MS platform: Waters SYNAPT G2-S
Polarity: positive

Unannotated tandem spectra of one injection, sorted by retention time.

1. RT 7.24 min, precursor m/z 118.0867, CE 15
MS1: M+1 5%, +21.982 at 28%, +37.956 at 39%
102.8927 1
105.0794 2
108.0640 1
111.8594 1
118.0865 100

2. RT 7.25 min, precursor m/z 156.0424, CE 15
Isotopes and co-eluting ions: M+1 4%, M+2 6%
103.0520 28
105.8461 31
110.0274 28
112.0508 69
115.0525 35
129.1438 37
130.0687 44
141.0227 37
142.0842 54
156.0399 100

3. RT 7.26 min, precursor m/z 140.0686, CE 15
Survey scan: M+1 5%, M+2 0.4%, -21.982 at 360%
102.0542 49
108.6252 51
121.3960 38
124.4572 73
130.4161 100

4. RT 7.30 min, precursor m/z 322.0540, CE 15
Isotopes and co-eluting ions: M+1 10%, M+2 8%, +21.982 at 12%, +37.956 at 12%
120.0728 65
151.1415 88
153.9262 90
162.0905 90
186.2215 75
191.1409 67
201.2160 76
224.2786 65
229.1752 67
265.0224 100
270.9556 69
281.9067 75
290.3259 78
318.2234 75

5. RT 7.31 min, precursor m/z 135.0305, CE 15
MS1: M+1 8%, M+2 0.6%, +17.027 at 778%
117.6943 59
119.7892 100
126.1508 83
128.9997 52

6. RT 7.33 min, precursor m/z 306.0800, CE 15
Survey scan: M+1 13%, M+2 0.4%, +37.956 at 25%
118.0870 17
120.0796 8
125.9859 9
141.0116 11
148.0202 16
156.0424 9
174.0374 100
174.0460 15
190.9629 9
192.0081 11
192.0146 14
204.0362 9
213.2433 8
221.9901 10

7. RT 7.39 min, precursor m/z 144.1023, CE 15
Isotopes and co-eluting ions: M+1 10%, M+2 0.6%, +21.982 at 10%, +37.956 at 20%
118.0641 11
126.0547 5
144.1022 100

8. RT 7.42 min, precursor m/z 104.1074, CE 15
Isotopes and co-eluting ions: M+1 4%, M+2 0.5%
104.1078 100

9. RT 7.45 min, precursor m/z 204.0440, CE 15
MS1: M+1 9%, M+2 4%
101.0174 100
118.0661 8
127.0511 7
132.0682 10
138.0545 7
138.0592 10
148.0758 9
158.0862 7
162.0917 23
177.1183 8
178.1263 17
190.0720 8
192.1383 39
193.1459 28

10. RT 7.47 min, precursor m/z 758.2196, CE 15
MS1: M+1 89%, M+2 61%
147.0651 37
184.0718 27
221.0821 23
221.0885 14
266.9978 13
281.0505 100
283.0454 16
326.9627 30
341.0148 40
343.0175 13
355.0676 28
429.0844 20
503.1081 15
758.2177 17

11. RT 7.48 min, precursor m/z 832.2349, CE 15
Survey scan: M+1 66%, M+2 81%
147.0640 23
221.0844 39
266.9976 29
281.0501 63
282.0468 15
282.0534 20
283.0478 10
326.9662 20
341.0148 27
341.0214 18
355.0688 100
356.0687 43
415.0432 10
832.2396 11

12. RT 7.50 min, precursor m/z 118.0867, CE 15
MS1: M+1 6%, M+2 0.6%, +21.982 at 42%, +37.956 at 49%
103.8862 4
107.1050 4
118.0864 100

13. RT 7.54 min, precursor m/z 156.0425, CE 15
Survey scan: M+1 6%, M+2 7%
129.0675 100

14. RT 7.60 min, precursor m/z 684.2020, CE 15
147.0677 54
207.0287 42
221.0853 47
266.9997 19
268.9998 18
281.0533 38
325.9892 14
341.0088 35
341.0178 100
342.0183 20
343.0168 23
355.0670 46
400.9780 24
429.0865 75

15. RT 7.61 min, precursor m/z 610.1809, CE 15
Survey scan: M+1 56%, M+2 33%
147.0643 40
221.0833 100
249.9925 31
266.9969 60
267.0045 76
269.0035 42
281.0486 43
281.0547 42
282.0519 50
355.0695 65
356.0624 30
356.0713 85
379.9751 32
400.9892 93

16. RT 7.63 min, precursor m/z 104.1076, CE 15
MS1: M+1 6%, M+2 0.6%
100.0888 2
101.3212 2
104.1075 100

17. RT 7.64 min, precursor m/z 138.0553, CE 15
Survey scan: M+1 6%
110.0609 10
111.0561 5
136.0420 5
138.0562 100

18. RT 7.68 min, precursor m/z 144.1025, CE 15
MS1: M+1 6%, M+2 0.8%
132.0856 10
144.1026 100

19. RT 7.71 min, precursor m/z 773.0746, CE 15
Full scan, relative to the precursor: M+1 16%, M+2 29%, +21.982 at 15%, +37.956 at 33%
148.0044 100
273.0187 63
274.0211 4
275.0148 5
398.0321 48
399.0327 5
400.0253 7
523.0463 20
525.0416 4

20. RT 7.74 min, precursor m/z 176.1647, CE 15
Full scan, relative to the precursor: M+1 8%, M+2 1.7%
105.0708 38
118.0655 50
120.0814 100
122.0938 48
134.0468 58
147.0638 73
163.0751 45

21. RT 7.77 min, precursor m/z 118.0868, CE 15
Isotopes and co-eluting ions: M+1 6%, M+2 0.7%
102.1008 9
104.0530 5
105.0794 3
105.9996 5
114.1212 4
114.9076 22
116.0980 5
118.0864 100

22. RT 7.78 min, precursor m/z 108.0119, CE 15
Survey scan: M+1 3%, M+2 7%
107.9307 100

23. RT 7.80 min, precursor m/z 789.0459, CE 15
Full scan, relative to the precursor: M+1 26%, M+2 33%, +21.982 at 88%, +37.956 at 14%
163.9779 89
165.9766 11
288.9859 49
288.9945 18
290.9895 7
414.0004 100
415.0008 4
415.9959 11
539.0176 23
539.0334 5
541.0184 10

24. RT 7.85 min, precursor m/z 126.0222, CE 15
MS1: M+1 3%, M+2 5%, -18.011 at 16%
108.0117 19
109.0165 52
110.0804 100
115.0708 27
116.9888 17
126.0201 19
126.0248 44

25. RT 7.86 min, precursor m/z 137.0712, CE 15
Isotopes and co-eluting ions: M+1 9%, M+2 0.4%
106.0318 1
108.0447 7
110.0588 2
110.1248 2
117.0470 3
119.0350 2
119.0642 2
121.0459 2
137.0703 100

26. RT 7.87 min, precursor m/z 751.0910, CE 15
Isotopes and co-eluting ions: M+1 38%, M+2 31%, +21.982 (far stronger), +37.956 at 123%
126.0222 100
251.0352 43
376.0422 4
376.0527 10
377.0487 4
501.0665 6

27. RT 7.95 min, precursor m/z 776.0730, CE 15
148.0049 100
150.0006 9
273.0185 55
274.0190 6
275.0135 30
275.0195 8
398.0213 6
398.0326 23
399.0402 9
400.0298 35
523.0500 6
525.0369 6
525.0487 13
527.0431 6

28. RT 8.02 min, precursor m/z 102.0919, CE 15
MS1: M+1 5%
102.1381 100

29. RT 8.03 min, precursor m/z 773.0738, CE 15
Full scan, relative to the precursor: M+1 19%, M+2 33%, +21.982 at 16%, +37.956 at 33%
148.0041 100
273.0169 57
274.0176 6
398.0324 58
399.0339 5
400.0278 7
523.0455 24

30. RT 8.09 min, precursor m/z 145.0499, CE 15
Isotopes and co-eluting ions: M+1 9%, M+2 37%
113.0285 71
119.0499 100
119.1418 40
126.0397 29
128.8314 29

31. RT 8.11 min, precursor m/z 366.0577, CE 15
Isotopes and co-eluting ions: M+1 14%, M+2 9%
99.9959 63
109.0790 72
118.0642 82
129.0691 66
161.1328 86
195.1453 80
197.1511 77
247.1085 66
248.1886 98
263.7859 66
285.9052 88
302.0049 71
322.0335 68
324.3238 100

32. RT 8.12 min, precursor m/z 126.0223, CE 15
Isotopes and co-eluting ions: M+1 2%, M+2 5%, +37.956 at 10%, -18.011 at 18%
114.4837 100
126.0205 52

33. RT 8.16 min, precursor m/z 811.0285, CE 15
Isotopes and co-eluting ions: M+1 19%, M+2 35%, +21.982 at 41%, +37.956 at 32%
185.9596 100
187.9563 8
310.9732 54
311.9744 4
312.9715 6
435.9855 43
436.9854 6
437.9878 4
561.0005 6
561.0130 3

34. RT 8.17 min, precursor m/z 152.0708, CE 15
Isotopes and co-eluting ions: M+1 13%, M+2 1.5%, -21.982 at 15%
110.0610 100
111.0674 32
129.0710 28
133.0140 22
135.0559 32

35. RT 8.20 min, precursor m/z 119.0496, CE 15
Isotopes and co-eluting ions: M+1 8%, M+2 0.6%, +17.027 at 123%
101.0403 4
102.0919 100
117.0588 3
119.0511 6

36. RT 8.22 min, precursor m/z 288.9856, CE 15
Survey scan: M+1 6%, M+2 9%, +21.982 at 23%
110.0809 3
146.0256 4
161.0728 5
163.9694 100
181.9749 3
181.9790 11
246.1357 3
247.1086 6
251.9709 3

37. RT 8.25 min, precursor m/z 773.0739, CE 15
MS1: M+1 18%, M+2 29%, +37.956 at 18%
148.0043 100
273.0178 59
275.0129 3
398.0320 49
399.0334 5
400.0276 5
523.0455 20
525.0427 3

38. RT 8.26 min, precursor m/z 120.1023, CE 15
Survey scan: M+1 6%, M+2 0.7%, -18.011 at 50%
102.0909 100
120.1025 4

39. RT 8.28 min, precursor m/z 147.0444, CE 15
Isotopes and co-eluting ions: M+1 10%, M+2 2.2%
100.0622 48
102.0919 100
110.0579 19
119.0502 25

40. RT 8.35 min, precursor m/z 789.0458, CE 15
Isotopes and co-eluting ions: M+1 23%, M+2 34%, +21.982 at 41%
163.9782 100
165.9726 7
165.9789 5
288.9871 85
290.9745 5
290.9816 4
413.9976 90
414.0112 30
414.9891 4
415.0037 17
415.9942 13
416.0047 6
539.0192 25
540.0275 5

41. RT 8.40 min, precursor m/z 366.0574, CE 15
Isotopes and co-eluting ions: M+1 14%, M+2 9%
122.0724 98
129.0708 82
136.0755 100
170.0614 71
183.0948 63
187.1791 62
201.1154 80
241.1226 53
249.1359 60
255.2847 55
257.0085 54
271.2525 72
304.1402 53
326.9684 70

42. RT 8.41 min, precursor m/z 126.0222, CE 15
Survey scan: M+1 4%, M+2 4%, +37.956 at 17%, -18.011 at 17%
108.0137 100
112.1097 61
126.0217 71

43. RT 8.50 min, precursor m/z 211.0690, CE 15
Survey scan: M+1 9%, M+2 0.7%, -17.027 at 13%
107.0621 100
109.0768 47
121.0765 63
123.0582 50
124.9972 61
125.0015 56
131.0602 42
132.0691 60
150.0927 54
168.0835 54
184.1328 59
195.0799 48
198.1044 74
211.0672 78

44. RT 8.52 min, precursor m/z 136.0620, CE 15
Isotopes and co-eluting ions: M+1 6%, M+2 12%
107.0505 31
119.0346 13
119.0398 68
123.0693 33
130.0318 17
136.0635 100

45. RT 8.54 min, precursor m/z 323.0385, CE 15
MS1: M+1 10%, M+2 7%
111.0330 100
130.0619 61
186.2266 40
189.0168 42
192.1281 43
235.0546 35
250.1039 36
250.1860 48
250.9711 35
283.6904 44
297.1664 42
305.2715 37
308.9576 45
314.2106 53

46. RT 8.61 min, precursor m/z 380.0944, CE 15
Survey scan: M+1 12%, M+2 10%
103.0557 17
127.0874 13
136.0598 20
151.0347 19
203.0532 19
236.1026 13
237.0848 26
237.0906 14
260.0558 22
263.0408 14
263.0480 13
283.1068 13
380.0941 100
380.0998 37

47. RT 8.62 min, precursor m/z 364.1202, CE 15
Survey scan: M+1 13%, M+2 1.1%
124.0379 4
137.0724 4
143.0317 100
144.0362 5
198.1123 4
203.9346 3
208.0605 6
244.0778 66
364.1172 44

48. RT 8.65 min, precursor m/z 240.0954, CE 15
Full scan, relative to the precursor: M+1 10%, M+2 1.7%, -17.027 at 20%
108.9966 12
114.0566 12
120.0116 28
122.0597 22
126.0214 13
128.1046 10
136.0045 14
136.0098 10
138.0227 52
152.0390 62
168.0308 11
180.0333 24
204.0332 100
222.0430 19

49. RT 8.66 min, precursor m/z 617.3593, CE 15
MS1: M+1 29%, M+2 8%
112.0856 4
115.0860 4
116.0721 3
149.0970 3
211.1581 3
253.1658 12
358.3125 3
399.2339 6
399.2436 6
555.3532 3
555.3676 3
556.3630 5
600.3404 3
617.3584 100

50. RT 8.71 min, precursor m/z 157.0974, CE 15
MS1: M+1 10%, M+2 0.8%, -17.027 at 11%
102.8616 30
111.0555 81
111.0907 32
112.0856 25
115.9313 42
130.0651 24
157.0975 100

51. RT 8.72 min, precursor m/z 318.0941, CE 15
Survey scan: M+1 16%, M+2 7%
118.0891 63
120.0812 56
136.0634 75
154.0826 100
170.0995 54
179.1189 53
204.1327 56
228.1170 54
241.0975 55
244.1784 52
265.0154 78
274.0897 57
277.1537 52
301.1738 54

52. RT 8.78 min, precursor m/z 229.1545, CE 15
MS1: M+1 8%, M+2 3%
100.0212 6
114.0259 4
125.0183 3
127.0330 100
136.0904 3
142.0858 10
143.0270 6
186.1033 5
229.1529 11

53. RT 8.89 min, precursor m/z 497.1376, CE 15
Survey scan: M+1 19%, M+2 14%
127.0331 6
164.9887 25
166.9856 4
180.9835 16
186.1061 24
194.0153 4
208.9774 4
209.0381 6
224.0611 6
268.0512 100
269.0529 11
270.0487 11

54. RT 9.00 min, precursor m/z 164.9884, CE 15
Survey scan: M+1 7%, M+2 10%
104.0479 64
109.0746 36
109.0797 81
111.0446 67
118.0868 86
120.0458 81
120.0672 36
121.0784 38
127.0387 36
127.0554 52
133.0594 79
135.0306 100
151.0101 55
153.0742 52

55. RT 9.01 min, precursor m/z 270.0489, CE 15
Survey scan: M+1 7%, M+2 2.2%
102.0926 48
107.0592 52
112.0395 100
120.0111 39
126.0227 85
138.0569 45
140.0155 62
152.0381 95
153.0191 48
182.1187 37
188.0381 42
199.0822 67
204.0285 84
211.0889 34

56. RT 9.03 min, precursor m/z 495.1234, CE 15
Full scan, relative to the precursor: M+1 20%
164.9885 49
180.9834 30
186.1061 30
207.0220 55
222.0455 14
223.0538 14
224.0618 18
268.0512 100
304.9928 64
306.9888 10
320.9877 43
376.9766 17
392.0610 32
408.0541 45

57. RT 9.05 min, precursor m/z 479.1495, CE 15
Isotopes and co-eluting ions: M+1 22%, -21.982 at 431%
149.0149 63
164.0029 10
186.1066 32
191.0475 30
192.0504 8
207.0813 8
252.0767 28
289.0182 100
290.0195 12
291.0111 11
305.0121 20
348.0851 8
376.0871 21
392.0793 14

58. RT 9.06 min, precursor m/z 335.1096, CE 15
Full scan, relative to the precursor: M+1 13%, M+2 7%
108.0465 100
120.0804 53
134.0609 43
151.0995 71
166.0778 43
173.1333 41
176.0720 77
176.1429 44
181.1403 67
231.1187 43
231.7428 47
276.7929 43
291.1395 43
292.2257 79

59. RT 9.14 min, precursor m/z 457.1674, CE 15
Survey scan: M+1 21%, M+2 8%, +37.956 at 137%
113.1081 8
126.0262 5
184.0905 100
185.0919 6
185.0994 16
186.0855 6
310.1144 13
312.1084 3
326.1107 12
327.1122 3
339.0219 4
366.4095 6

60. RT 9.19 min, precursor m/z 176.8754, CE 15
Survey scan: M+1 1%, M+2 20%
117.0564 88
118.0684 43
119.0631 23
120.0811 24
130.0663 88
131.0878 23
136.1166 51
150.9790 22
151.0989 66
164.9436 100
165.1422 23

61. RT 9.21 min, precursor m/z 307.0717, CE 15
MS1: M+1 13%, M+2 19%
120.0462 86
162.0552 34
163.0983 22
188.1320 40
211.1060 23
226.0090 46
229.9881 100
229.9928 52
231.9863 23
244.1163 27
244.1210 24
247.9967 29
250.8058 21
262.1837 36

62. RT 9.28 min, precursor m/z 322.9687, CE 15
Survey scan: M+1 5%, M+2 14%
128.0725 23
133.0753 20
154.9957 25
186.2195 61
186.2263 27
196.8417 32
216.0895 22
230.9194 30
241.9801 27
241.9844 48
241.9923 100
250.1067 25
288.1855 67
290.0078 39

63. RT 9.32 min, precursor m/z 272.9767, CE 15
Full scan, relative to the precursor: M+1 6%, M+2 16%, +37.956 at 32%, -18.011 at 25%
102.9778 55
108.0582 84
113.1317 100
117.9823 64
123.9315 65
136.9412 72
147.0213 70
157.9416 67
197.1152 54
207.1192 55
216.1257 59
226.7643 67
239.9087 83
259.8214 57

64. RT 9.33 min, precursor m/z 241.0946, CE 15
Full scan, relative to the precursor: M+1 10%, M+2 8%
102.0951 82
116.1060 32
130.0480 60
138.0004 54
144.0963 64
152.0389 32
169.0838 84
182.1142 90
184.0906 100
198.1045 58
209.0116 42
214.2249 74
220.8099 54

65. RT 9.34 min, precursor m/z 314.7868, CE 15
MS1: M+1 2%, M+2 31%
176.8754 100
178.8722 17

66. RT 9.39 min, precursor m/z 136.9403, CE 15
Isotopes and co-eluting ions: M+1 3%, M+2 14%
108.0298 39
119.0340 100

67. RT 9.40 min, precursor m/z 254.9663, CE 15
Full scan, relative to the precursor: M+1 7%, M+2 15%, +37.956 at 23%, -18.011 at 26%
105.0700 100
142.8512 38
151.1217 38
153.0036 41
178.1705 56
181.0616 38
185.9150 36
194.0039 87
214.8939 41
238.9324 59
249.2225 36

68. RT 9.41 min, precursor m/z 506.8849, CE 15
136.9427 3
160.8802 7
174.8965 4
176.8752 100
178.8726 7
190.8912 13
244.9022 3
292.9228 8
310.9325 12
314.7853 5

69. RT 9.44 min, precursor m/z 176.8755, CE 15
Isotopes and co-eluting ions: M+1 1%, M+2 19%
105.9121 39
110.0829 32
113.1083 39
114.1378 30
116.8698 53
119.1615 47
122.9437 23
141.0881 44
142.1362 32
142.9096 30
153.0045 24
155.8992 23
170.8145 44
176.8767 100

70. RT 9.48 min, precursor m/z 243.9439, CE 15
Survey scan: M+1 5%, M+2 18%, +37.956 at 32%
132.0804 73
161.8821 38
186.3160 100

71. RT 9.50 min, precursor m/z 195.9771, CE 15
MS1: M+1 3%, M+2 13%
157.0742 100

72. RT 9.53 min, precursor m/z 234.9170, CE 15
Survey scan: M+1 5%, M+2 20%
101.0477 62
116.8432 64
124.8704 100
125.9318 88
157.1851 95
168.8716 68
175.1423 58
188.1494 49
208.0169 62
210.1802 89
219.7554 82
221.2630 58
226.1743 57
231.9108 58

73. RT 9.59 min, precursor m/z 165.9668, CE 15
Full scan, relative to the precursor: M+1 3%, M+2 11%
106.9128 66
110.0870 43
114.9461 57
115.1559 65
121.8891 48
127.1139 100
134.8314 58
139.8235 95
142.9661 41
145.8893 47
150.1783 52
151.1295 42
153.8702 42
161.1459 47

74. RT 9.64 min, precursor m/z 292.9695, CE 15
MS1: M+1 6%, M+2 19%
135.1221 43
165.9461 56
195.9784 90
230.1044 72
234.0556 100

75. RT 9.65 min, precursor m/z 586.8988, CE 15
136.9403 4
138.9407 4
165.9668 100
167.9657 12
176.8754 47
178.8738 22
263.9409 4
292.9711 8

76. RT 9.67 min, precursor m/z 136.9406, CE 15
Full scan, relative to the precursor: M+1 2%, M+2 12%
103.0332 45
103.8708 74
103.9089 100
109.9554 92
109.9897 40
110.1068 64
112.0411 55
113.0737 51
117.0843 47
121.1348 51
122.0873 57
126.1213 74
130.0613 53
131.8721 70

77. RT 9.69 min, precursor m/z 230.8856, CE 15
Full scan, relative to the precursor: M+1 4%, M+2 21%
121.9177 51
132.8849 46
140.8935 61
142.8893 49
172.0695 34
190.1021 95
201.0468 80
206.1178 100

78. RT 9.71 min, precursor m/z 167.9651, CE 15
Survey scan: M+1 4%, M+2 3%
126.0719 82
141.0724 100

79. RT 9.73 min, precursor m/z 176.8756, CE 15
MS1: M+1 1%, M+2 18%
100.1242 59
106.8710 23
113.8580 54
126.0487 29
132.8811 46
132.8846 51
134.8862 45
138.0260 24
160.0885 35
169.9361 28
170.0389 29
170.8175 41
172.0609 23
176.8751 100

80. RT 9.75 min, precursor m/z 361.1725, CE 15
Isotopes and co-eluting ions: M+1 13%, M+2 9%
132.8852 5
140.9961 44
141.9967 6
142.9975 6
150.0391 3
160.8842 5
187.0416 6
200.0685 100
202.0671 5
202.0739 6
211.7625 4
255.2586 3
268.3023 5
269.3000 10

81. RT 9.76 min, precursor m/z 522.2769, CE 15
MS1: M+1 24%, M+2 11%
136.0615 23
140.9949 37
142.9924 3
176.8749 22
178.8718 3
200.0677 100
201.0724 8
202.0613 3
232.0795 7
361.1763 5

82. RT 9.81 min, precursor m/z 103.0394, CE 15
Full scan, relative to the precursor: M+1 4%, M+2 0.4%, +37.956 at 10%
101.2257 100
101.2806 75

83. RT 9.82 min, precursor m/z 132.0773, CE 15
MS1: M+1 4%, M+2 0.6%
111.0514 100
119.0369 75
132.0755 64

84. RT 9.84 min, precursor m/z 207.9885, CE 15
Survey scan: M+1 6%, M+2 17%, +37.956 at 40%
135.0713 17
138.0905 16
151.0911 13
163.1023 24
164.1030 13
176.1103 19
177.1188 19
178.1110 19
178.1231 100
192.1335 35
192.1391 81
192.9807 13
193.1354 16
193.1472 85

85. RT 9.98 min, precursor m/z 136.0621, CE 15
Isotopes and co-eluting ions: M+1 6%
119.0365 100
124.0994 26
136.0627 15

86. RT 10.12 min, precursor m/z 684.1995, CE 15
147.0657 10
207.0315 15
221.0816 17
222.0861 14
222.9865 10
267.0002 20
281.0498 24
341.0175 100
342.0164 32
355.0641 18
355.0710 18
429.0920 46
430.0919 10
684.1956 10

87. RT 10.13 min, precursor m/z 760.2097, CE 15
184.0755 13
207.0137 33
221.0829 33
222.9876 100
223.0828 14
224.9867 23
281.0528 70
282.0526 30
283.0445 21
342.0198 30
343.0144 21
357.0672 20
392.9977 36
416.0348 18

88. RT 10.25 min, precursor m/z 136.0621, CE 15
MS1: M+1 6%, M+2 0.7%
111.0649 35
119.0361 100
119.0845 14
136.0603 16

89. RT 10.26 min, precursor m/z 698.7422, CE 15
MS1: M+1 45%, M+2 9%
172.1088 4
223.0598 4
242.1609 4
331.2069 4
419.9390 4
490.7390 4
498.2668 4
574.2838 4
611.3294 4
625.2190 4
641.3403 4
673.7121 6
692.1298 7
698.7429 100

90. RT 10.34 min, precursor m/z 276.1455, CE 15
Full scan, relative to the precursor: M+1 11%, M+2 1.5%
122.0703 8
123.0788 15
133.0220 7
141.0471 6
144.1000 4
154.0639 5
154.0880 5
173.0476 7
173.0525 8
183.0377 6
199.0284 6
201.0465 100
202.0496 6
231.1277 9

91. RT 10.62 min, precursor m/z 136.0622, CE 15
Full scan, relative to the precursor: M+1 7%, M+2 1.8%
111.0376 99
136.0611 100
